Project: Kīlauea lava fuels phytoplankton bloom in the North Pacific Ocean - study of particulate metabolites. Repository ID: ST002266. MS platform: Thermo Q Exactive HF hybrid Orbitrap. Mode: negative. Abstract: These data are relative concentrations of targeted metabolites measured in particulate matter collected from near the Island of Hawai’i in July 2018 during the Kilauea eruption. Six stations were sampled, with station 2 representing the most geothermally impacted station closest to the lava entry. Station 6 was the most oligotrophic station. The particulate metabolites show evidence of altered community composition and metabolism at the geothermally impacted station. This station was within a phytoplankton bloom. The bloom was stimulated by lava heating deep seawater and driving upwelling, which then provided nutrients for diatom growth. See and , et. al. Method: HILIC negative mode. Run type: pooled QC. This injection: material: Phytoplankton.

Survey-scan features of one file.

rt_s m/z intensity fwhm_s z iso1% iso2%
5 116.9274 7.4e7 5 - - -
5 80.9640 8.5e6 4 - - -
5 99.9246 3.7e6 5 - - -
5 83.0239 1.3e6 4 - - -
5 86.0235 8.7e5 4 - - -
5 107.0352 6.5e5 3 - - -
5 68.0130 5.4e5 3 - - -
5 85.0283 5.2e5 7 - - -
5 72.9919 4.9e5 6 - - -
5 87.0076 4.3e5 6 - - -
5 98.0236 4.2e5 5 - - -
5 82.9598 4.0e5 6 - - -
5 82.0286 3.8e5 4 - - -
5 72.0079 3.3e5 4 - - -
5 145.0509 3.2e5 4 - - -
8 61.9871 7.3e7 5 - - -
8 135.9441 8.5e6 4 - - -
8 96.9590 4.4e6 19 - - -
8 137.9396 3.1e6 5 - - -
8 180.8416 9.2e5 4 - - -
8 178.8435 8.8e5 4 - - -
8 125.9279 8.0e5 5 - - -
8 109.9410 5.9e5 5 - - -
8 196.8849 3.6e5 6 - - -
9 184.0068 1.3e6 21 - - -
10 294.8313 2.5e6 4 1 26 8
12 60.0080 1.4e6 196 - - -
12 75.0076 3.6e5 46 - - -
13 76.9688 1.3e6 7 - - -
13 61.1146 3.4e5 11 - - -
13 194.9054 3.7e6 37 - - -
13 272.8836 6.6e5 15 - - -
15 195.9054 6.7e5 16 - - -
16 60.9829 6.2e5 12 - - -
20 61.0006 6.4e5 42 - - -
29 76.9688 1.8e6 20 - - -
30 212.0748 1.3e8 31 1 11 4
30 158.0075 3.7e5 54 - - -
31 60.8694 3.2e5 23 - - -
32 61.9871 3.6e6 20 - - -
32 60.9830 6.1e5 10 - - -
38 96.9763 3.3e5 31 - - -
39 76.9688 1.9e6 7 - - -
48 61.1147 3.8e5 68 - - -
48 60.8694 3.8e5 21 - - -
49 208.9342 3.5e5 74 - - -
53 76.9688 2.0e6 19 - - -
53 96.9763 3.7e5 21 - - -
58 60.9831 5.8e5 8 - - -
62 83.0239 4.6e5 6 - - -
63 61.9871 3.2e6 17 - - -
63 76.9689 2.0e6 7 - - -
68 61.9871 3.3e6 5 - - -
69 60.9829 6.0e5 15 - - -
73 61.9871 3.2e6 7 - - -
73 117.9276 3.5e5 109 - - -
77 76.9689 2.1e6 39 - - -
82 60.9830 6.0e5 35 - - -
84 214.0801 3.6e5 47 - - -
85 167.0569 3.2e5 79 - - -
85 210.0593 5.6e5 29 1 11 -
88 61.9871 3.5e6 14 - - -
88 311.1690 3.5e5 7 - - -
89 245.0854 5.9e5 5 - - -
89 297.1534 3.7e5 6 - - -
91 60.8694 3.3e5 9 - - -
92 107.0352 4.6e5 6 - - -
93 144.9638 5.1e5 5 - - -
93 277.1449 3.7e5 6 - - -
94 278.1432 3.5e5 5 - - -
95 293.1763 1.1e6 6 1 18 -
95 309.1713 4.8e5 7 1 19 -
96 199.1699 3.6e5 7 - - -
97 61.9871 4.4e6 24 - - -
101 171.1384 6.3e5 7 - - -
102 214.0811 3.3e5 15 - - -
103 172.1385 6.0e5 5 - - -
103 61.1147 3.6e5 45 - - -
103 60.8694 3.5e5 8 - - -
104 157.1226 2.6e6 6 1 8 -
104 60.9830 5.6e5 16 - - -
106 60.8694 3.2e5 7 - - -
107 177.0915 3.2e5 6 - - -
109 143.1069 8.8e5 7 - - -
110 83.0239 4.2e5 7 - - -
114 76.9689 2.0e6 14 - - -
118 129.0911 5.3e5 6 - - -
118 60.8695 3.3e5 9 - - -
119 242.1763 6.4e5 6 1 19 -
119 207.0118 4.0e5 6 - - -
120 60.9831 6.0e5 5 - - -
125 283.2646 1.3e6 425 - - -
125 383.0966 3.6e5 7 - - -
127 60.9829 5.3e5 7 - - -
128 199.0066 4.2e5 5 - - -
131 115.0754 2.4e6 5 1 10 -
134 60.9832 6.2e5 17 - - -
134 60.8694 3.5e5 14 - - -
134 91.0209 9.9e6 4 1 3 4
134 74.9896 1.6e6 4 - - -
134 92.0205 5.1e5 4 - - -
134 93.0002 3.4e5 4 - - -
136 237.1245 2.0e6 115 1 12 -
136 101.0597 1.2e6 4 - - -
138 74.9926 6.2e5 19 - - -
138 209.0452 3.7e5 5 - - -
139 60.9827 5.3e5 13 - - -
140 61.1147 3.8e5 13 - - -
141 116.9275 2.5e6 70 - - -
142 61.9871 4.9e6 28 - - -
142 60.8694 4.0e5 9 - - -
144 61.0010 4.9e5 4 - - -
147 60.8694 3.9e5 8 - - -
149 61.9871 3.5e6 6 - - -
153 60.9828 5.4e5 7 - - -
154 74.9926 4.5e5 12 - - -
158 60.9832 6.3e5 7 - - -
159 76.9689 2.0e6 73 - - -
162 61.9871 3.3e6 11 - - -
164 83.0239 4.7e5 7 - - -
164 107.0352 4.0e5 8 - - -
173 124.9903 1.4e6 5 - - -
174 61.0006 6.4e5 196 - - -
176 96.9590 1.3e6 8 - - -
182 116.9334 1.2e6 5 - - -
183 60.9830 6.2e5 20 - - -
186 123.9011 6.8e5 19 - - -
186 121.0285 4.2e5 22 - - -
186 214.0810 3.4e5 9 - - -
187 114.9352 5.9e6 9 1 3 45
187 212.8344 5.7e5 7 - - -
187 214.0798 3.3e5 98 - - -
188 337.9065 7.0e6 20 1 3 43
188 203.8686 1.2e6 7 - - -
188 426.8391 1.0e6 9 - - -
188 205.8669 9.8e5 8 - - -
188 428.8373 9.8e5 8 - - -
188 214.8325 7.0e5 7 - - -
188 560.8763 5.7e5 23 - - -
188 346.8722 4.4e5 14 - - -
188 437.8027 3.9e5 8 - - -
193 61.0016 5.7e5 9 - - -
195 116.9275 1.5e6 13 - - -
199 116.9275 1.7e6 12 - - -
199 75.0076 3.2e5 63 - - -
203 60.9829 5.9e5 6 - - -
203 60.8695 3.4e5 24 - - -
212 116.9275 1.5e6 7 - - -
213 61.9871 3.2e6 41 - - -
214 83.0239 6.2e5 4 - - -
214 107.0352 3.5e5 8 - - -
223 60.9831 6.2e5 6 - - -
225 116.9275 1.7e6 77 - - -
227 61.0012 4.4e5 9 - - -
231 60.9815 3.5e5 11 - - -
236 61.9871 3.2e6 11 - - -
236 116.9334 5.8e5 153 - - -
243 110.9747 1.2e6 13 - - -
244 61.9871 3.1e6 9 - - -
244 61.0013 4.7e5 5 - - -
248 60.9829 4.8e5 6 - - -
250 82.9530 6.2e5 8 - - -
261 60.9829 5.9e5 12 - - -
263 60.8694 3.3e5 4 - - -
267 60.9828 5.2e5 10 - - -
275 134.0463 6.8e5 35 - - -
278 232.9247 3.3e5 156 - - -
279 61.9871 3.3e6 31 - - -
285 60.8694 3.3e5 8 - - -
293 61.9871 3.0e6 5 - - -
294 60.9831 6.3e5 31 - - -
294 74.9926 3.7e5 133 - - -
295 96.9764 4.2e5 119 - - -
297 61.0012 4.5e5 7 - - -
298 83.0239 8.5e5 4 - - -
302 126.9040 8.6e6 9 - - -
303 316.7395 3.5e5 7 - - -
305 71.0126 4.3e5 41 - - -
306 61.1147 4.1e5 11 - - -
306 60.8695 4.1e5 12 - - -
308 60.9830 6.0e5 10 - - -
310 61.9871 1.3e7 15 - - -
310 235.9537 3.8e5 18 - - -
321 61.0009 5.3e5 20 - - -
322 255.2332 1.7e6 407 - - -
322 281.2489 6.3e5 5 - - -
324 60.9832 5.7e5 22 - - -
327 96.9764 4.4e5 44 - - -
328 61.9871 3.3e6 10 - - -
330 83.0239 7.9e5 4 - - -
332 116.9275 1.4e6 34 - - -
334 179.0869 1.2e6 28 1 7 -
335 60.8695 3.8e5 13 - - -
337 239.1402 3.2e5 441 - - -
338 154.9466 1.5e6 26 - - -
338 60.9830 5.3e5 10 - - -
338 61.9871 3.4e6 5 - - -
347 61.9871 3.7e6 9 - - -
347 96.9764 4.3e5 8 - - -
347 60.8695 3.8e5 19 - - -
348 60.9829 5.6e5 14 - - -
351 116.9275 1.4e6 147 - - -
362 60.9830 6.7e5 7 - - -
365 94.9795 1.5e7 533 - - -
367 61.9871 4.7e6 23 - - -
378 61.9871 3.7e6 7 - - -
381 60.9831 5.3e5 11 - - -
382 89.0233 3.9e5 46 - - -
382 60.8695 3.4e5 7 - - -
383 61.1147 3.8e5 46 - - -
387 96.9764 4.4e5 42 - - -
388 61.9871 3.4e6 30 - - -
389 83.0239 3.8e5 14 - - -
396 60.8694 3.4e5 14 - - -
398 60.9831 5.9e5 26 - - -
398 60.8695 3.6e5 3 - - -
399 83.0239 4.9e5 6 - - -
402 60.8694 3.6e5 15 - - -
410 60.9827 5.1e5 8 - - -
412 61.9871 3.8e6 5 - - -
413 96.9764 4.2e5 17 - - -
416 61.9871 3.2e6 5 - - -
420 60.9829 5.3e5 6 - - -
420 60.8694 3.4e5 6 - - -
421 61.9871 3.6e6 6 - - -
421 154.9466 2.0e6 87 - - -
423 208.9343 4.4e5 32 - - -
425 173.9569 3.5e5 161 - - -
429 60.9831 6.0e5 10 - - -
430 232.9247 4.6e5 29 - - -
432 172.9573 3.3e6 175 - - -
432 61.9871 3.3e6 10 - - -
432 154.9466 2.1e6 66 - - -
436 126.9966 4.0e5 4 - - -
438 156.0117 1.0e7 32 1 7 5
438 60.0080 1.9e6 43 - - -
438 210.0593 6.9e5 25 - - -
438 215.0740 5.1e5 38 - - -
438 93.0334 3.2e5 29 - - -
439 80.9640 1.3e6 18 - - -
439 60.9830 6.4e5 15 - - -
439 60.8694 4.6e5 16 - - -
439 214.0801 4.2e5 29 - - -
439 123.9011 3.3e5 49 - - -
440 87.0440 3.6e5 271 - - -
441 124.9904 1.1e7 29 1 2 21
441 76.9689 2.9e6 327 - - -
441 79.9562 5.0e5 33 - - -
443 61.9871 3.4e6 12 - - -
443 205.1594 3.4e5 72 - - -
443 106.9797 3.3e5 8 - - -
445 166.0537 5.0e6 547 - - -
445 62.9961 4.7e6 568 - - -
445 128.0343 1.4e6 11 - - -
445 61.0006 8.1e5 37 - - -
446 169.0976 3.7e5 112 - - -
448 60.9830 7.0e5 7 - - -
449 60.8694 4.6e5 13 - - -
449 61.0022 3.7e5 6 - - -
450 61.9952 6.5e6 570 - - -
450 95.9791 8.0e5 283 - - -
453 61.1147 4.9e5 25 - - -
454 170.9962 8.7e5 120 - - -
454 96.9764 5.7e5 43 - - -
455 60.9831 6.3e5 18 - - -
457 61.9871 4.5e6 11 - - -
457 139.0157 3.6e5 14 - - -
458 60.9919 4.4e8 570 1 0 -
460 123.9011 4.2e5 48 - - -
461 214.0801 3.6e5 30 - - -
462 96.9764 4.5e5 17 - - -
472 61.9871 3.9e6 17 - - -
472 74.9926 1.6e6 61 - - -
473 134.9596 3.6e5 99 - - -
474 60.9831 5.9e5 10 - - -
477 61.9871 3.7e6 6 - - -
479 96.9764 5.1e5 56 - - -
480 74.9926 1.5e6 5 - - -
480 60.9829 5.2e5 6 - - -
484 61.9871 3.2e6 5 - - -
488 61.9871 3.2e6 7 - - -
488 78.9177 8.9e5 5 - - -
490 60.8695 3.9e5 14 - - -
496 332.8598 3.5e5 38 - - -
497 330.8620 3.9e5 29 - - -
498 132.9834 3.8e5 79 - - -
501 60.9831 5.8e5 11 - - -
503 254.8822 1.7e6 56 - - -
504 182.8244 2.0e6 16 - - -
504 61.0019 5.0e5 7 - - -
505 184.8224 1.0e6 14 - - -
506 252.8843 1.6e6 56 - - -
506 180.8264 1.1e6 15 - - -
508 160.8423 8.4e5 38 - - -
508 158.8443 4.8e5 38 - - -
510 390.8219 9.4e5 43 - - -
510 162.8402 4.7e5 37 - - -
513 392.8200 1.4e6 44 - - -
513 180.8416 1.2e6 42 - - -
513 394.8179 4.1e5 41 - - -
515 178.8435 1.1e6 41 - - -
518 60.9831 6.0e5 36 - - -
520 224.7627 8.8e5 29 - - -
520 261.7417 5.8e5 25 - - -
520 60.8695 3.9e5 21 - - -
521 140.9184 3.6e6 39 1 2 -
523 78.9177 6.7e7 36 - - -
523 262.7389 1.4e7 26 1 11 105
523 266.7347 5.6e6 27 - - -
523 260.7409 4.5e6 27 - - -
523 268.7325 6.6e5 26 - - -
524 80.9157 8.1e7 36 - - -
524 142.9164 3.8e6 38 - - -
524 222.7647 1.1e6 32 - - -
526 220.7666 4.6e5 32 - - -
527 265.7377 1.6e6 26 - - -
527 267.7357 5.1e5 27 - - -
527 61.0010 4.8e5 10 - - -
532 169.8490 7.4e5 53 - - -
532 80.9640 6.0e5 14 - - -
535 167.8509 5.7e5 51 - - -
536 299.6855 3.5e5 50 - - -
537 303.6816 1.5e6 49 - - -
537 107.0353 4.8e5 9 - - -
538 180.8264 1.1e6 14 - - -
538 184.8224 1.0e6 12 - - -
538 305.6796 8.8e5 49 - - -
538 132.9833 4.4e5 6 - - -
538 182.8244 2.1e6 13 - - -
539 60.8694 3.5e5 7 - - -
543 300.6839 4.5e5 3 - - -
544 337.9066 1.4e6 14 - - -
544 339.9046 6.5e5 13 - - -
546 102.9876 4.0e5 60 - - -
547 60.9830 4.8e5 12 - - -
547 76.9902 4.6e5 93 - - -
549 154.9466 3.2e5 12 - - -
550 76.9689 1.8e6 41 - - -
550 123.9011 6.9e5 14 - - -
550 132.9834 5.6e5 24 - - -
550 80.9640 4.3e5 27 - - -
551 248.9734 5.5e7 405 1 2 -
551 61.9871 4.1e6 8 - - -
551 74.9926 3.5e6 89 1 13 -
551 346.8722 1.5e6 8 - - -
551 90.9702 1.3e6 51 - - -
551 348.8700 9.9e5 8 - - -
551 178.8147 3.8e5 12 - - -
554 83.0239 3.3e5 6 - - -
555 61.0009 4.0e5 11 - - -
555 60.8697 3.8e5 9 - - -
559 167.8360 5.8e5 25 - - -
561 169.8333 8.1e5 21 - - -
561 171.8309 4.3e5 19 - - -
561 60.8694 3.4e5 6 - - -
562 132.8669 2.4e6 10 - - -
562 134.8937 1.4e6 51 - - -
564 132.8669 2.4e6 15 - - -
564 129.8920 1.2e6 6 - - -
564 136.8907 4.6e5 50 - - -
564 244.0827 3.5e5 17 - - -
566 131.8891 1.7e6 6 - - -
566 92.9269 3.7e5 21 - - -
567 159.9047 4.2e5 46 - - -
568 110.9250 7.7e5 8 - - -
572 129.8920 2.8e6 7 - - -
573 289.0700 3.9e5 12 - - -
575 60.9831 3.3e5 9 - - -
577 92.9588 9.0e5 54 - - -
577 230.9040 5.1e5 27 - - -
579 206.8456 5.2e5 24 - - -
580 208.8429 3.6e5 25 1 23 -
582 228.8062 1.0e6 30 - - -
586 226.8090 2.2e6 31 - - -
586 210.9314 9.2e5 49 - - -
586 172.9573 4.0e5 58 - - -
586 223.8156 3.7e5 28 - - -
586 318.7352 3.3e5 28 - - -
587 188.8793 3.5e5 54 - - -
588 133.8861 2.2e6 15 - - -
588 320.7323 4.2e5 27 1 34 68
588 94.9559 3.7e5 53 1 14 17
591 312.9089 4.7e5 26 1 31 49
591 248.0544 4.1e5 75 - - -
592 155.0011 4.4e5 16 - - -
592 212.9398 3.9e5 13 - - -
592 258.9213 3.2e5 44 - - -
593 154.9466 3.8e5 55 - - -
594 208.9344 2.5e6 61 - - -
594 160.8413 1.6e6 4 - - -
594 162.8384 1.6e6 6 - - -
594 164.8389 4.7e5 4 - - -
594 162.8418 3.3e5 6 - - -
597 133.8860 2.7e6 9 - - -
597 144.8688 8.7e5 14 - - -
599 244.0828 2.8e6 9 1 10 -
599 338.0060 4.3e5 9 1 20 73
605 132.8670 4.3e6 29 - - -
605 134.8642 3.5e6 4 - - -
605 80.9157 2.8e6 4 - - -
